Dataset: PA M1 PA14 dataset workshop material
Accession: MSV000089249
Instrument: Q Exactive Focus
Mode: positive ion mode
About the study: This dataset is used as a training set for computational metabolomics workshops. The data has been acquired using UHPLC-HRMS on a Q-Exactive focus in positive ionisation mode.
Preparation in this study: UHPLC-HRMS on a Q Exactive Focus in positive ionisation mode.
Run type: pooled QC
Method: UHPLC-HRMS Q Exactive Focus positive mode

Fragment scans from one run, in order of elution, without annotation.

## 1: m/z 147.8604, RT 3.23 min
medium (10–50 %)	61.9325; 64.0791; 84.9324; 130.0501
large (> 50 %)	84.0451; 103.0259; 106.8830
